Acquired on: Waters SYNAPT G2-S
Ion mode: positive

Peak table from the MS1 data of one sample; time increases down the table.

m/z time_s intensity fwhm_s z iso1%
258.894 416 9.5e1 8 - -
185.029 416 9.4e1 35 - -
156.077 416 8.7e1 25 - -
144.959 416 8.2e1 7 - -
133.979 417 1.3e2 20 - -
190.946 417 1.2e2 13 - -
139.963 417 1.0e2 20 - -
140.952 417 8.4e1 15 - -
220.181 418 2.4e2 7 - -
371.101 418 1.9e2 8 - -
131.086 418 1.4e2 21 - -
132.979 418 1.2e2 11 - -
279.157 418 1.0e2 16 - -
211.935 418 9.9e1 9 - -
252.145 418 9.0e1 12 - -
171.100 418 7.9e1 4 - -
150.113 419 3.2e2 4 - -
276.900 419 1.2e2 11 - -
141.935 419 1.1e2 31 - -
172.942 419 9.8e1 33 - -
246.885 419 9.8e1 20 - -
146.905 419 9.6e1 21 - -
238.888 419 8.6e1 13 - -
236.878 419 8.2e1 6 - -
222.112 420 2.7e2 43 - -
250.962 420 1.3e2 61 - -
169.924 420 1.1e2 8 - -
258.885 420 9.7e1 11 - -
288.925 420 8.2e1 16 - -
170.924 421 1.2e2 47 - -
286.892 421 1.2e2 14 - -
174.900 422 1.2e2 27 - -
104.964 422 1.1e2 11 - -
182.980 422 1.0e2 36 - -
193.131 422 9.2e1 25 - -
132.903 422 8.9e1 18 - -
240.887 422 8.0e1 14 - -
246.109 423 9.1e1 7 - -
212.935 425 1.7e2 31 - -
114.969 425 1.2e2 10 - -
176.969 425 1.2e2 18 - -
190.963 425 9.2e1 8 - -
195.923 426 1.2e2 20 - -
211.940 426 1.1e2 28 - -
114.948 426 1.1e2 26 - -
198.930 426 9.9e1 9 - -
171.977 426 9.1e1 14 - -
183.913 426 7.9e1 22 - -
200.980 427 2.4e2 21 - -
172.094 427 1.6e2 15 - -
130.982 427 1.6e2 18 - -
172.990 427 1.2e2 12 - -
172.973 427 1.2e2 19 - -
318.872 427 9.3e1 10 - -
226.927 427 9.0e1 8 - -
276.908 428 2.0e2 14 - -
122.019 428 1.9e2 13 - -
172.985 428 1.6e2 21 - -
198.913 428 1.5e2 10 - -
136.953 428 1.1e2 35 - -
138.973 428 1.0e2 12 - -
175.972 428 9.8e1 8 - -
292.889 428 8.0e1 22 - -
282.051 429 2.0e2 10 - -
130.031 429 1.3e2 9 - -
161.132 429 1.3e2 23 - -
226.876 429 8.3e1 11 - -
136.990 430 1.9e2 20 - -
213.162 430 1.3e2 9 - -
228.874 430 1.2e2 20 - -
142.963 430 1.2e2 36 - -
112.967 430 8.6e1 18 - -
296.845 431 1.2e2 10 - -
236.947 431 1.0e2 35 - -
264.898 431 8.1e1 12 - -
130.159 432 3.5e2 11 - -
184.993 432 1.5e2 24 - -
191.917 432 1.5e2 27 - -
262.863 432 1.4e2 12 - -
278.902 432 1.1e2 9 - -
260.913 432 1.0e2 7 - -
365.100 432 1.0e2 14 - -
192.910 432 9.7e1 20 - -
130.965 432 9.3e1 6 - -
141.001 432 8.8e1 7 - -
159.013 434 1.4e2 13 - -
132.979 434 1.4e2 31 - -
155.155 434 1.3e2 15 - -
218.942 434 1.2e2 15 - -
414.268 434 1.1e2 24 - -
276.858 434 1.1e2 14 - -
224.926 434 1.0e2 19 - -
270.918 434 1.0e2 17 - -
304.902 434 9.6e1 8 - -
257.878 434 8.9e1 8 - -
285.279 435 3.5e2 11 - -
160.975 435 1.2e2 18 - -
150.026 435 1.1e2 11 - -
141.071 436 9.4e1 36 - -
270.885 436 9.3e1 18 - -
203.904 436 9.1e1 7 - -
158.960 436 8.3e1 9 - -
209.981 437 2.0e2 3 - -
198.917 437 1.8e2 4 - -
130.007 437 1.1e2 9 - -
226.923 437 9.6e1 12 - -
128.986 437 9.5e1 13 - -
215.931 437 9.0e1 7 - -
272.930 437 8.6e1 21 - -
188.974 438 2.6e2 5 - -
429.239 438 2.1e2 15 - -
206.916 438 1.8e2 37 - -
118.968 438 1.7e2 16 - -
209.927 438 1.7e2 7 - -
184.958 438 1.6e2 14 - -
188.923 438 1.4e2 31 - -
174.951 438 1.4e2 19 - -
218.866 438 1.4e2 14 - -
171.978 438 1.4e2 13 - -
274.879 438 1.3e2 19 - -
216.938 438 1.2e2 13 - -
136.953 438 1.1e2 19 - -
190.946 438 1.1e2 18 - -
296.841 438 9.8e1 8 - -
198.909 438 9.8e1 11 - -
160.917 438 8.6e1 7 - -
188.936 438 8.1e1 16 - -
176.982 439 1.7e2 47 - -
189.988 439 1.5e2 14 - -
118.943 439 1.4e2 20 - -
158.976 439 1.3e2 23 - -
302.893 439 1.3e2 6 - -
154.980 439 1.2e2 8 - -
178.949 439 1.2e2 12 - -
194.926 439 1.1e2 8 - -
193.939 439 1.1e2 12 - -
138.973 439 8.7e1 8 - -
218.107 440 9.8e1 9 - -
190.985 441 1.6e2 28 - -
134.974 441 1.5e2 31 - -
230.929 441 1.4e2 22 - -
153.955 441 8.7e1 11 - -
152.903 441 8.2e1 9 - -
208.956 443 1.4e2 15 - -
365.106 443 1.3e2 33 - -
139.963 443 1.3e2 13 - -
254.869 443 1.3e2 19 - -
157.084 443 1.2e2 12 - -
156.078 443 1.1e2 5 - -
318.869 443 1.0e2 14 - -
290.886 443 9.9e1 7 - -
414.273 443 8.9e1 13 - -
190.961 443 8.8e1 7 - -
278.877 443 8.5e1 11 - -
280.871 444 2.2e2 21 - -
130.982 444 1.8e2 15 - -
267.268 446 1.1e2 10 - -
114.969 446 1.0e2 11 - -
190.965 446 1.0e2 6 - -
257.247 447 4.3e2 5 - -
285.278 447 4.0e2 4 - -
221.153 447 1.8e2 14 - -
273.257 447 1.0e2 7 - -
200.201 447 9.4e1 8 - -
149.133 447 8.0e1 8 - -
203.178 448 1.2e2 7 - -
294.108 448 9.8e1 8 - -
148.953 448 8.9e1 13 - -
290.891 448 8.5e1 7 - -
134.068 448 8.2e1 8 - -
237.221 448 8.2e1 8 - -
215.201 448 8.0e1 8 - -
185.005 449 1.3e2 18 - -
138.971 449 1.2e2 13 - -
226.159 449 7.9e1 12 - -
136.990 452 1.8e2 24 - -
391.286 452 1.7e2 19 - -
187.147 452 1.1e2 7 - -
300.062 453 2.7e2 7 - -
134.061 453 2.0e2 8 - -
130.031 453 1.9e2 10 - -
203.086 453 1.9e2 8 - -
180.110 453 1.5e2 8 - -
266.150 453 1.5e2 11 - -
269.225 453 1.2e2 7 - -
225.060 453 1.1e2 7 - -
133.101 453 1.1e2 12 - -
233.072 453 9.6e1 7 - -
201.163 454 1.3e2 6 - -
221.116 454 1.2e2 11 - -
279.159 454 1.1e2 18 - -
160.975 455 9.5e1 15 - -
278.889 455 8.3e1 17 - -
217.104 456 3.1e2 10 - -
186.964 456 2.3e2 8 - -
138.964 456 2.2e2 17 - -
152.979 456 1.8e2 7 - -
302.077 456 1.7e2 7 - -
174.900 456 1.4e2 7 - -
212.963 456 1.3e2 7 - -
197.920 456 1.2e2 7 - -
192.939 457 1.8e2 7 - -
114.968 457 1.5e2 8 - -
140.961 457 1.5e2 11 - -
258.250 457 8.7e1 7 - -
272.265 459 1.8e2 22 - -
220.112 459 1.3e2 21 - -
114.091 459 8.2e1 32 - -
257.147 460 2.9e2 8 - -
429.240 460 1.9e2 8 - -
184.993 460 1.7e2 13 - -
140.967 460 1.6e2 25 - -
269.915 460 1.6e2 8 - -
154.940 460 1.3e2 8 - -
116.931 460 1.2e2 7 - -
174.934 460 8.0e1 17 - -
198.985 461 3.9e2 9 - -
122.019 461 1.4e2 13 - -
372.099 462 1.3e2 13 - -
153.066 462 1.2e2 41 - -
130.007 462 1.1e2 6 - -
190.987 462 1.1e2 10 - -
371.100 463 3.8e2 23 - -
355.069 463 3.6e2 10 - -
191.142 463 2.6e2 5 - -
224.063 463 1.6e2 46 - -
169.088 463 1.6e2 26 - -
271.240 463 1.3e2 10 - -
149.133 463 1.0e2 13 - -
253.195 463 9.1e1 12 - -
175.147 463 8.5e1 7 - -
237.164 463 8.4e1 9 - -
163.111 464 1.8e2 37 - -
220.060 464 1.3e2 39 - -
134.068 464 1.0e2 7 - -
162.969 465 1.7e2 15 - -
134.974 465 1.3e2 14 - -
237.221 465 1.2e2 7 - -
285.256 465 1.0e2 7 - -
202.895 466 2.6e2 13 - -
228.892 466 2.0e2 5 - -
184.930 466 1.1e2 13 - -
188.924 466 1.0e2 13 - -
191.085 466 8.9e1 9 - -
192.979 466 8.2e1 21 - -
187.147 469 1.6e2 29 - -
215.176 469 1.1e2 9 - -
160.120 470 1.2e2 19 - -
266.150 470 1.2e2 12 - -
175.131 470 1.1e2 33 - -
237.163 470 1.0e2 11 - -
283.030 471 1.6e2 12 - -
129.069 471 1.2e2 13 - -
175.148 471 1.1e2 18 - -
295.243 471 1.1e2 13 - -
123.056 471 8.9e1 34 - -
188.128 471 8.8e1 11 - -
172.861 472 8.8e1 7 - -
278.889 473 1.5e2 7 - -
116.964 473 1.0e2 18 - -
287.271 473 8.7e1 13 - -
220.180 474 3.0e2 10 - -
105.070 474 1.3e2 30 - -
259.243 474 1.1e2 23 - -
446.117 474 1.1e2 11 - -
293.109 475 3.0e2 17 1 22
135.117 475 1.4e2 21 - -
177.091 475 1.3e2 27 - -
255.211 475 1.3e2 23 - -
267.268 475 1.2e2 11 - -
258.250 475 1.1e2 9 - -
243.210 475 9.4e1 41 - -
284.293 476 1.3e2 11 - -
215.200 476 1.2e2 56 - -
239.179 476 1.2e2 34 - -
227.023 476 1.0e2 9 - -
193.159 476 1.0e2 13 - -
373.099 476 9.0e1 23 - -
149.133 476 8.1e1 6 - -
241.884 478 2.1e2 18 - -
229.194 479 1.2e2 11 - -
229.236 479 1.0e2 27 - -
247.241 479 9.0e1 13 - -
391.283 480 2.2e2 39 - -
237.220 480 1.4e2 8 - -
134.068 480 1.2e2 10 - -
271.241 480 1.2e2 21 - -
267.211 480 1.2e2 12 - -
266.998 480 1.2e2 13 - -
392.290 480 1.0e2 9 - -
199.147 480 9.6e1 28 - -
148.039 480 8.2e1 23 - -
220.179 481 2.9e2 23 - -
445.119 481 1.7e2 28 - -
147.117 481 1.2e2 24 - -
136.021 481 1.2e2 32 - -
121.101 481 1.1e2 7 - -
113.132 481 1.0e2 18 - -
157.101 481 8.0e1 18 - -
225.042 482 2.9e2 16 - -
300.298 482 1.7e2 23 - -
163.039 482 9.2e1 23 - -
145.065 482 8.7e1 51 - -
150.914 483 3.0e2 12 - -
209.165 483 2.6e2 8 - -
182.940 483 2.5e2 12 - -
190.986 483 1.4e2 10 - -
137.965 484 2.0e2 7 - -
188.925 484 1.2e2 11 - -
135.080 484 9.7e1 23 - -
200.973 484 8.7e1 9 - -
285.256 485 1.3e2 14 - -
392.286 485 1.1e2 15 - -
281.227 485 1.1e2 26 - -
205.159 487 2.4e2 18 - -
131.085 487 2.3e2 16 - -
203.085 487 1.8e2 24 - -
226.160 487 9.6e1 18 - -
249.186 487 8.2e1 23 - -
180.067 487 7.9e1 20 - -
193.122 488 1.1e2 19 - -
136.990 488 9.4e1 7 - -
219.210 489 9.7e1 7 - -
220.111 490 2.1e2 5 - -
201.163 490 1.1e2 18 - -
247.242 490 9.1e1 11 - -
229.235 490 8.9e1 18 - -
205.194 490 8.0e1 16 - -
187.149 491 2.2e2 6 - -
207.032 491 2.1e2 20 - -
357.068 491 1.2e2 22 - -
301.290 491 1.1e2 21 - -
282.278 491 9.9e1 10 - -
161.133 492 2.9e2 11 - -
133.101 492 2.0e2 17 - -
203.141 492 1.8e2 18 - -
169.088 492 1.7e2 14 - -
283.241 492 1.4e2 23 - -
233.189 492 9.8e1 16 - -
367.393 492 8.4e1 7 - -
164.079 492 8.2e1 17 - -
209.011 493 1.9e2 40 - -
373.099 493 1.8e2 21 - -
372.103 493 1.4e2 36 - -
221.153 493 1.2e2 44 - -
233.133 493 1.0e2 12 - -
202.078 493 1.0e2 16 - -
105.070 493 1.0e2 8 - -
189.164 493 9.9e1 23 - -
176.998 493 8.7e1 14 - -
279.231 493 8.4e1 7 - -
179.086 493 8.0e1 7 - -
186.185 496 1.3e2 15 - -
221.132 496 1.0e2 13 - -
220.937 496 9.8e1 7 - -
235.148 496 8.8e1 16 - -
207.033 497 1.4e2 8 - -
128.063 497 1.3e2 7 - -
229.196 497 9.4e1 21 - -
203.178 497 9.3e1 11 - -
251.179 497 9.3e1 32 - -
299.274 497 9.1e1 14 - -
131.086 498 3.7e2 10 - -
129.070 498 1.4e2 21 - -
163.039 498 1.1e2 29 - -
225.163 498 1.0e2 40 - -
191.107 498 9.9e1 18 - -
121.028 498 9.7e1 22 - -
193.099 498 7.9e1 6 - -
134.060 499 1.9e2 14 - -
150.969 499 1.4e2 9 - -
135.117 499 1.1e2 18 - -
253.144 499 9.0e1 21 - -
150.991 499 8.5e1 16 - -
279.257 499 8.1e1 13 - -
217.194 499 8.0e1 22 - -
188.988 500 4.0e2 11 - -
152.953 500 3.9e2 11 - -
184.969 500 2.2e2 10 - -
198.985 500 1.9e2 8 - -
174.950 500 1.4e2 7 - -
184.957 500 9.3e1 11 - -
170.915 501 1.4e2 8 - -
192.959 501 1.2e2 7 - -
190.985 501 1.2e2 21 - -
136.990 501 8.9e1 13 - -
213.162 502 2.3e2 12 - -
227.022 502 1.8e2 29 - -
220.112 502 1.6e2 25 - -
265.252 502 1.5e2 64 - -
223.207 502 1.4e2 9 - -
237.164 502 1.3e2 52 - -
235.169 503 2.6e2 7 - -
249.183 503 8.8e1 7 - -
182.962 504 2.1e2 7 - -
275.889 504 9.4e1 14 - -
194.117 505 4.1e2 12 - -
202.894 505 3.7e2 8 - -
182.941 505 3.6e2 8 - -
209.951 505 3.6e2 8 - -
